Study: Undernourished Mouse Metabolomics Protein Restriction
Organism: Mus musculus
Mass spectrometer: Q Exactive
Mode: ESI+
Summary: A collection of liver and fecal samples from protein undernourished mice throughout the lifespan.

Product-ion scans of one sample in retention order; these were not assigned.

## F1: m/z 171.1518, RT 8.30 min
**dominant [>70%]** 171.152	89.072	72.045
**minor [10-30%]** 83.087	55.055
**trace [<10%]** 113.109	111.094	100.113

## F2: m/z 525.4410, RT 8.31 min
**dominant [>70%]** 184.076	104.108
**major [30-70%]** 86.098
**minor [10-30%]** 462.373	185.080	125.002	105.112	60.082
**trace [<10%]** 507.373	461.368	165.093	121.067	95.087	87.101	81.071	71.074	69.071	57.071

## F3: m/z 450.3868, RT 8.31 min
**dominant [>70%]** 151.078	95.087	81.071	75.045	57.035
**major [30-70%]** 249.261	152.081	111.119	109.103	97.103	83.087	69.071	67.055	55.055
**minor [10-30%]** 267.272	191.110	137.134	123.119	123.082	110.083	57.071
**trace [<10%]** 431.356	205.126	192.113	177.093	153.166	153.057	151.150	139.152	137.062	125.134	103.040	93.071	93.056	85.102	71.087

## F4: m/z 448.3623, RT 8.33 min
**dominant [>70%]** 151.078
**major [30-70%]** 448.361	430.350
**minor [10-30%]** 412.339	191.109	189.094	150.070	149.098
**trace [<10%]** 152.085	150.101	123.082	122.074	95.087	81.071	57.071

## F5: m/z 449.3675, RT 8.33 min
**dominant [>70%]** 151.078
**minor [10-30%]** 449.367	431.355	191.109
**trace [<10%]** 205.125	189.093	152.081	150.070	149.098	123.082	95.087

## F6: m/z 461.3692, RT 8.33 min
**dominant [>70%]** 165.094
**major [30-70%]** 461.371	443.358	139.077	121.067	81.071	69.071
**minor [10-30%]** 205.126	191.109	177.093	151.077	149.098	127.077	123.119	119.087	109.103	107.087	97.102	95.087	93.071	83.086	67.055	55.055
**trace [<10%]** 425.345	402.400	333.819	259.962	201.131	135.119	123.082	121.103	71.087	66.938

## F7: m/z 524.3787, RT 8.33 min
**dominant [>70%]** 184.076	104.108
**major [30-70%]** 524.378	86.098
**minor [10-30%]** 125.002	60.082
**trace [<10%]** 506.368	461.369	165.093	71.074	57.071

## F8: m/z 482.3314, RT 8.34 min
**dominant [>70%]** 341.310
**major [30-70%]** 62.061
**minor [10-30%]** 310.315	85.102	71.087	57.071
**trace [<10%]** 464.322	421.276	155.013	109.103	98.985	95.087	81.071	69.071	67.055	55.055

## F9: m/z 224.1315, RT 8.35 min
**dominant [>70%]** 224.131	113.965
**major [30-70%]** 165.057	159.972	141.961	93.071
**minor [10-30%]** 200.975	155.977	131.976	121.067	97.970	91.056	79.055	72.938	58.066	56.943
**trace [<10%]** 177.960	137.966	119.051	102.950	90.949	60.082

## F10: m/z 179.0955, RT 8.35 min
**dominant [>70%]** 137.084
**major [30-70%]** 95.062
**minor [10-30%]** 179.096	68.051
**trace [<10%]** 120.057	110.073	97.041	96.057

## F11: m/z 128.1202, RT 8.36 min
**dominant [>70%]** 111.093
**major [30-70%]** 70.066
**minor [10-30%]** 128.120	85.077
**trace [<10%]** 59.061

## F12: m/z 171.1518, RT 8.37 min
**dominant [>70%]** 171.152	89.072	72.045
**minor [10-30%]** 113.109	83.087	55.055
**trace [<10%]** 154.136	111.093	100.113	72.082	59.061

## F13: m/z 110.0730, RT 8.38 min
**dominant [>70%]** 87.005
**minor [10-30%]** 78.000
**trace [<10%]** 110.073

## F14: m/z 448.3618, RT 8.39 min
**dominant [>70%]** 448.361	151.078
**minor [10-30%]** 430.349	191.109	150.070
**trace [<10%]** 412.341	189.094	152.086	149.099	123.082	122.074	95.087	89.061

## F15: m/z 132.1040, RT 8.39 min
**dominant [>70%]** 86.098
**minor [10-30%]** 89.003	88.006
**trace [<10%]** 98.009	97.011	69.071

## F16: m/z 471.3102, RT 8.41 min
**dominant [>70%]** 321.276
**major [30-70%]** 322.280	257.743	89.060
**minor [10-30%]** 95.118	57.070

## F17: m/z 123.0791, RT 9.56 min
**dominant [>70%]** 82.052
**trace [<10%]** 123.080	83.060	81.045

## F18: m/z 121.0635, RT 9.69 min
**dominant [>70%]** 81.045
**major [30-70%]** 121.063
**trace [<10%]** 80.037

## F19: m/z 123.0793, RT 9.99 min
**dominant [>70%]** 82.052
**trace [<10%]** 123.080	96.068	83.060	81.045
